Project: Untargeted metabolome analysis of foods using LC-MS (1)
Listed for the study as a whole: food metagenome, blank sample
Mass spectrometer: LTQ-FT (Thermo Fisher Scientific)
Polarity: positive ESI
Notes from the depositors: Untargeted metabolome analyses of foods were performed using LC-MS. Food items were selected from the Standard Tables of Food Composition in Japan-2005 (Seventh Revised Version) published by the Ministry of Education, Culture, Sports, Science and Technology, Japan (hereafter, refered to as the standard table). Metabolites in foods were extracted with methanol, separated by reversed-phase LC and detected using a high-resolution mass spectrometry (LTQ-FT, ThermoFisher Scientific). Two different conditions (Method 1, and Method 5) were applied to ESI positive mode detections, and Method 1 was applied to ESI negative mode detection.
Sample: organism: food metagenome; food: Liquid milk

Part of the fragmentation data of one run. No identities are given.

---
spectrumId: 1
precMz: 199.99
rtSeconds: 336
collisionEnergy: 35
peak_list:
- [158.9289, 999]

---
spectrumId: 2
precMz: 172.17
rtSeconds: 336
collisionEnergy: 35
peak_list:
- [130.8699, 999]

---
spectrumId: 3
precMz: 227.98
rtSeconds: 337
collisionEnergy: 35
peak_list:
- [186.8434, 999]

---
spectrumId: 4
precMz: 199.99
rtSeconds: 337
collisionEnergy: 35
peak_list:
- [158.9343, 999]

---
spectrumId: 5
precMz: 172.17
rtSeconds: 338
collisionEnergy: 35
peak_list:
- [162.8763, 80]
- [148.9150, 82]
- [130.9143, 999]

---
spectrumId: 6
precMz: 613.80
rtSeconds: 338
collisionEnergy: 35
peak_list:
- [357.9340, 999]

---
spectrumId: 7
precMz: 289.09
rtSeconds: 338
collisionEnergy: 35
peak_list:
- [280.2035, 99]
- [271.0775, 999]
- [235.1992, 86]
- [229.2899, 176]
- [226.8154, 108]
- [225.0236, 137]
- [217.1232, 43]
- [200.1906, 161]
- [171.1602, 57]
- [169.0827, 71]
- [161.1340, 78]
- [151.1541, 107]
- [144.9129, 214]
- [127.0309, 353]

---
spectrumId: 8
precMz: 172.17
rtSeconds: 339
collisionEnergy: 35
peak_list:
- [154.1506, 245]
- [150.9894, 124]
- [130.9150, 999]
- [125.9919, 38]
- [112.8864, 65]

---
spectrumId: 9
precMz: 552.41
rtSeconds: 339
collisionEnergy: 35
peak_list:
- [542.9130, 387]
- [536.9144, 942]
- [533.7466, 742]
- [495.0792, 310]
- [462.2506, 999]
- [431.8173, 285]
- [404.1445, 885]
- [373.1774, 492]

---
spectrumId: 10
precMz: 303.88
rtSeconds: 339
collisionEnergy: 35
peak_list:
- [292.2340, 46]
- [280.8043, 83]
- [262.8104, 999]
- [257.1780, 31]

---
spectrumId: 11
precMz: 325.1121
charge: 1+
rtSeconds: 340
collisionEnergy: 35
peak_list:
- [289.8461, 863]
- [271.7487, 572]
- [270.3087, 620]
- [269.2025, 864]
- [268.0489, 999]
- [253.9981, 841]
- [250.9371, 156]
- [212.1841, 857]
- [127.9336, 214]

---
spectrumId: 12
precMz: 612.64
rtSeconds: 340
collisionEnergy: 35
peak_list:
- [604.3884, 324]
- [568.2772, 534]
- [566.3259, 999]
- [513.7021, 257]

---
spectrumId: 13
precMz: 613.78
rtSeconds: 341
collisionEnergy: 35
peak_list:
- [576.9808, 612]
- [524.0790, 999]
- [348.9847, 321]

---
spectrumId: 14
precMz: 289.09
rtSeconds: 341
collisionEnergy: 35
peak_list:
- [270.9431, 999]
- [244.9876, 169]
- [231.9737, 293]
- [227.0311, 301]
- [222.8893, 369]
- [211.1527, 376]
- [201.2053, 130]
- [196.9413, 222]
- [190.8304, 165]
- [189.0364, 302]
- [182.8028, 112]
- [172.8336, 81]
- [144.9533, 326]
- [126.9056, 807]

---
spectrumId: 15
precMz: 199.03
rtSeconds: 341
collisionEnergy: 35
peak_list:
- [181.1510, 153]
- [164.1392, 33]
- [157.9552, 999]
- [142.1767, 42]
- [120.8847, 42]
- [111.0715, 50]
- [109.0333, 55]
- [97.0273, 44]
- [93.0213, 64]
- [83.0098, 51]
- [68.9382, 44]

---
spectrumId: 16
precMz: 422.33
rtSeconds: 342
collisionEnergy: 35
peak_list:
- [405.4318, 413]
- [401.8467, 646]
- [391.2534, 385]
- [381.0655, 245]
- [374.0847, 859]
- [366.4107, 999]
- [148.9079, 558]

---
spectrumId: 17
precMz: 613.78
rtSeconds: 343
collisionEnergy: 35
peak_list:
- [585.2489, 965]
- [420.3951, 999]

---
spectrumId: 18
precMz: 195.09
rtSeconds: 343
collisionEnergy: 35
peak_list:
- [162.9094, 47]
- [153.9281, 211]
- [151.1232, 63]
- [148.9037, 55]
- [137.9988, 999]
- [132.9141, 116]
- [89.0744, 59]

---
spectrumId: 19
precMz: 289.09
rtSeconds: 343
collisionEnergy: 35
peak_list:
- [271.0600, 999]
- [253.0175, 190]
- [248.1601, 247]
- [242.7891, 122]
- [235.2090, 54]
- [224.9161, 516]
- [222.9863, 180]
- [198.7629, 190]
- [191.0119, 470]
- [186.9503, 48]
- [145.0720, 264]
- [127.0510, 190]

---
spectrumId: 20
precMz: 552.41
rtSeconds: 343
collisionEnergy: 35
peak_list:
- [534.0657, 450]
- [506.2514, 141]
- [493.2520, 208]
- [446.1403, 999]
- [408.7554, 372]
- [303.2435, 235]

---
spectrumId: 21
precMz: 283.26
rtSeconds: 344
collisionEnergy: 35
peak_list:
- [260.7100, 89]
- [241.8311, 999]
- [236.9769, 217]
- [220.1399, 69]
- [213.9888, 64]
- [128.8995, 82]
- [127.1409, 46]
- [105.0538, 51]
- [96.9978, 35]

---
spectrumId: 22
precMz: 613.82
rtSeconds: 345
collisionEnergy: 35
peak_list:
- [595.7207, 999]
- [553.8408, 540]

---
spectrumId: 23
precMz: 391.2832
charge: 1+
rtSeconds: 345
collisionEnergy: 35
peak_list:
- [375.0107, 453]
- [350.9590, 220]
- [278.7807, 322]
- [261.9847, 978]
- [167.9141, 829]
- [167.1130, 322]
- [150.0634, 999]
- [149.0073, 751]

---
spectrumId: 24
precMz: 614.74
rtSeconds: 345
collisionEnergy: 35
peak_list:
- [567.4120, 999]
- [546.0569, 210]
- [464.4521, 129]
- [455.3311, 216]

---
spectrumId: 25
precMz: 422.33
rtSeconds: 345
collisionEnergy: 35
peak_list:
- [408.1976, 64]
- [401.8549, 168]
- [391.1722, 999]
- [342.9049, 91]
- [332.9684, 71]
- [286.9691, 236]

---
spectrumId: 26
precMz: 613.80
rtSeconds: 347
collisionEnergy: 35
peak_list:
- [438.3743, 999]

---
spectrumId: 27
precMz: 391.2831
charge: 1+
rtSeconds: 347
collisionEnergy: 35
peak_list:
- [350.6831, 147]
- [344.2386, 157]
- [315.9380, 115]
- [279.9816, 962]
- [166.8645, 234]
- [149.8537, 999]
- [149.0355, 500]

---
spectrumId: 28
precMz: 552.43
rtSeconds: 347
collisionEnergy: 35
peak_list:
- [444.9129, 999]

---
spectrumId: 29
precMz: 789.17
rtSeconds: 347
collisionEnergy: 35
peak_list:
- [639.3748, 999]
- [511.0714, 974]

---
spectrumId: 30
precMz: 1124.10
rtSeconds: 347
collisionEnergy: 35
peak_list:
- [1123.4175, 999]

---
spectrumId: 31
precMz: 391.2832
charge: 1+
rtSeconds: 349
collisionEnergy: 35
peak_list:
- [372.3563, 412]
- [368.9511, 237]
- [280.0499, 642]
- [279.1089, 132]
- [269.3223, 41]
- [260.1813, 67]
- [168.0955, 276]
- [166.8779, 46]
- [150.0711, 288]
- [148.9790, 999]

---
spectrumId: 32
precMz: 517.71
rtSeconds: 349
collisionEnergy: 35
peak_list:
- [453.0602, 999]

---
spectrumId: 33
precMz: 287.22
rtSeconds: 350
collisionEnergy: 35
peak_list:
- [269.3587, 814]
- [252.1729, 999]
- [245.8541, 239]
- [238.9342, 545]
- [199.3318, 372]
- [132.7459, 947]

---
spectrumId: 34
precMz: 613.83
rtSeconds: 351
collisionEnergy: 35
peak_list:
- [568.3757, 999]
- [205.4675, 801]

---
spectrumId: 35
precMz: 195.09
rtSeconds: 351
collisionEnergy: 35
peak_list:
- [181.1307, 31]
- [177.0528, 139]
- [167.0962, 141]
- [165.1664, 41]
- [138.0345, 999]
- [135.0092, 56]
- [132.8968, 131]
- [88.8604, 85]

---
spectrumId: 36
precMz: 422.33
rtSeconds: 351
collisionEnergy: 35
peak_list:
- [391.1118, 999]
- [377.6985, 594]
- [363.0516, 109]
- [356.4389, 513]
- [256.7991, 256]

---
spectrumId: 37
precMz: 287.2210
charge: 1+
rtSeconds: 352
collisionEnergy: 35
peak_list:
- [276.8228, 999]
- [246.2207, 466]
- [226.9794, 834]
- [222.8188, 588]
- [217.2441, 255]
- [214.9194, 470]
- [186.9692, 955]
- [167.1494, 228]

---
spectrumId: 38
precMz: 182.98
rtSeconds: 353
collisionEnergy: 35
peak_list:
- [141.9017, 999]

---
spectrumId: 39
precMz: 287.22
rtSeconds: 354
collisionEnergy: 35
peak_list:
- [269.1083, 391]
- [251.1068, 543]
- [245.9670, 360]
- [225.1572, 999]
- [224.1313, 613]
- [198.8837, 854]

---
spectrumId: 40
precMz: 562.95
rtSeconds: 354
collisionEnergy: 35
peak_list:
- [545.1705, 485]
- [540.9907, 267]
- [505.9053, 153]
- [434.0350, 999]

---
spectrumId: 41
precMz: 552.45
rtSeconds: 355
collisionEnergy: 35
peak_list:
- [462.0963, 718]
- [263.8687, 999]

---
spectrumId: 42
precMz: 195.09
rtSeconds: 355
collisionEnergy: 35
peak_list:
- [176.9968, 248]
- [153.8237, 57]
- [151.8650, 32]
- [150.8148, 66]
- [137.9965, 999]
- [88.8788, 109]

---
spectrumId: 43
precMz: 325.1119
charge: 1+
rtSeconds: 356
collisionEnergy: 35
peak_list:
- [288.9429, 244]
- [279.1506, 49]
- [271.1222, 184]
- [269.2075, 999]
- [268.2166, 479]
- [258.7711, 82]
- [246.8077, 33]
- [235.0134, 46]
- [212.1550, 44]
- [162.9007, 57]
- [145.0437, 67]

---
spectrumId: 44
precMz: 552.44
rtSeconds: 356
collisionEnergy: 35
peak_list:
- [506.1657, 999]

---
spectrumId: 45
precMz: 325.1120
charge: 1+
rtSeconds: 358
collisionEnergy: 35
peak_list:
- [312.7825, 83]
- [306.9889, 132]
- [288.9152, 695]
- [271.0557, 169]
- [269.2484, 999]
- [268.0976, 566]
- [266.8098, 56]
- [222.9507, 30]
- [199.1946, 34]
- [163.0414, 80]

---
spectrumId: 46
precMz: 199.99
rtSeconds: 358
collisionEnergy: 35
peak_list:
- [158.8914, 999]

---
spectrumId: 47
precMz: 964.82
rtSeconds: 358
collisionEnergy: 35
peak_list:
- [885.6943, 999]

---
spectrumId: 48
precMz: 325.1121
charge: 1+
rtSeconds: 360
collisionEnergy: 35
peak_list:
- [307.0844, 66]
- [288.8678, 467]
- [270.9453, 205]
- [269.1578, 999]
- [268.1394, 962]
- [162.9019, 49]
- [145.0700, 33]

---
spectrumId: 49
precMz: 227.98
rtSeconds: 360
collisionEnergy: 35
peak_list:
- [186.9622, 999]

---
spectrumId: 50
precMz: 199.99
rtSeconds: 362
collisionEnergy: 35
peak_list:
- [158.9159, 999]

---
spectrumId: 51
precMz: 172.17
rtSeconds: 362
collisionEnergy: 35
peak_list:
- [155.1472, 70]
- [154.2217, 127]
- [151.7884, 118]
- [145.0226, 112]
- [130.9117, 999]
- [125.7845, 86]

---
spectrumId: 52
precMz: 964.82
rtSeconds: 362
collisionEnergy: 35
peak_list:
- [391.3267, 999]
- [315.9117, 804]

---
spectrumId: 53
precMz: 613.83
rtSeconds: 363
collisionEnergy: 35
peak_list:
- [600.3774, 259]
- [563.8657, 647]
- [515.1328, 999]
- [365.8655, 274]

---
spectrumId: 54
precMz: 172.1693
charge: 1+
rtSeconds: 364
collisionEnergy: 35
peak_list:
- [155.0354, 746]
- [153.8592, 420]
- [151.0007, 999]
- [116.1025, 480]
- [112.0708, 840]

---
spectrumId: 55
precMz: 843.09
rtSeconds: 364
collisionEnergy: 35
peak_list:
- [308.9348, 999]

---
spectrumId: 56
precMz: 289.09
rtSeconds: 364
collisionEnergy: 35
peak_list:
- [270.9466, 667]
- [253.0720, 264]
- [244.9937, 174]
- [243.1608, 129]
- [227.0300, 225]
- [222.8900, 90]
- [178.0515, 69]
- [145.0913, 129]
- [127.0571, 999]
- [96.8753, 80]

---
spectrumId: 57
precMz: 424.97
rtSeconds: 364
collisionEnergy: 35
peak_list:
- [401.4474, 140]
- [388.9102, 367]
- [381.4175, 999]
- [379.1053, 259]
- [366.9303, 173]
- [196.1920, 480]

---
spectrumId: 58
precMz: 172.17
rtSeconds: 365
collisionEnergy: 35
peak_list:
- [155.1522, 122]
- [153.9792, 58]
- [130.9009, 999]
- [70.9658, 38]

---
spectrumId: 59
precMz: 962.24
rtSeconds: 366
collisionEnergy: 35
peak_list:
- [687.2435, 999]

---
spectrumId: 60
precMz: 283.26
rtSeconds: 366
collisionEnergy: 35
peak_list:
- [274.3336, 151]
- [265.2274, 999]
- [247.2422, 399]
- [243.0052, 36]
- [241.9336, 688]
- [239.0630, 104]
- [237.1885, 115]
- [227.1431, 56]
- [200.8450, 49]
- [191.1280, 83]
- [176.9554, 95]
- [170.9019, 70]
- [155.1468, 61]
- [151.0291, 52]
- [137.0848, 50]
- [133.0466, 74]
- [120.9719, 41]
- [95.0610, 51]

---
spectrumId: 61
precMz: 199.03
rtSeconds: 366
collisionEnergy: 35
peak_list:
- [180.2253, 52]
- [157.9893, 999]
- [156.9703, 30]
- [135.0092, 37]
- [111.1413, 79]
- [95.0316, 95]

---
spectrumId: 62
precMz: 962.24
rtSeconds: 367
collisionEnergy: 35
peak_list:
- [470.3106, 462]
- [460.1485, 730]
- [315.4954, 999]

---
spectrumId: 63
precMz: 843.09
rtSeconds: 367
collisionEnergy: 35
peak_list:
- [775.6515, 999]

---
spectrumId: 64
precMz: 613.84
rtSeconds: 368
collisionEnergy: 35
peak_list:
- [597.3752, 230]
- [369.4361, 364]
- [287.6581, 999]

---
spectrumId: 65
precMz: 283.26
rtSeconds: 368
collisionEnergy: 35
peak_list:
- [265.2462, 489]
- [241.9595, 999]
- [239.2610, 57]
- [149.1391, 137]
- [94.9362, 101]

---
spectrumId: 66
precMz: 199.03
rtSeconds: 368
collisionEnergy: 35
peak_list:
- [181.0395, 203]
- [169.0435, 33]
- [163.0776, 111]
- [157.8315, 999]
- [152.8574, 33]
- [126.0548, 74]
- [121.1128, 189]
- [111.0536, 66]
- [109.0561, 66]
- [97.0166, 48]
- [82.9679, 127]

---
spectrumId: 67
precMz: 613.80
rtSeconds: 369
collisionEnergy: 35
peak_list:
- [355.4637, 999]

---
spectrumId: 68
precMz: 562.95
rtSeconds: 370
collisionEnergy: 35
peak_list:
- [540.8322, 945]
- [506.4991, 344]
- [321.5937, 999]

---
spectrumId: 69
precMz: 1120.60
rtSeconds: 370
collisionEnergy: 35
peak_list:
- [608.4945, 999]

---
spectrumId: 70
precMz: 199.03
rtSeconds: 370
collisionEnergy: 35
peak_list:
- [181.0094, 44]
- [171.2070, 68]
- [157.9705, 999]
- [156.1852, 144]
- [142.1447, 46]
- [139.1067, 69]
- [127.9710, 52]
- [126.9366, 68]
- [120.8612, 185]
- [114.0305, 62]
- [111.0459, 41]
- [107.0257, 54]
- [99.8807, 53]
- [97.1230, 52]
- [94.8566, 33]
- [83.0624, 48]

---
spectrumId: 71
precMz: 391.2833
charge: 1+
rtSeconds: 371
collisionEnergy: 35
peak_list:
- [382.0401, 244]
- [375.2778, 197]
- [374.2694, 148]
- [279.7914, 999]
- [279.1506, 80]
- [260.7922, 296]
- [167.8918, 120]
- [167.0081, 671]
- [149.8241, 521]
- [148.9297, 605]

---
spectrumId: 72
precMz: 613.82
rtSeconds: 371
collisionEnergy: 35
peak_list:
- [581.0212, 355]
- [565.0491, 999]
- [345.7198, 432]

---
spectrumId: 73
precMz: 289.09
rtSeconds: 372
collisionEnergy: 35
peak_list:
- [272.0174, 48]
- [271.1225, 768]
- [253.1175, 492]
- [248.1808, 163]
- [244.9285, 145]
- [235.2681, 78]
- [224.9333, 259]
- [223.0272, 259]
- [219.1339, 39]
- [192.8998, 131]
- [180.9684, 369]
- [164.9441, 52]
- [126.9444, 999]
- [100.9854, 39]

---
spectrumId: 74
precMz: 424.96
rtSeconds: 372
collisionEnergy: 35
peak_list:
- [410.1461, 150]
- [406.8923, 226]
- [393.1635, 261]
- [379.1288, 999]
- [368.9071, 113]
- [289.7327, 509]
- [150.0720, 233]
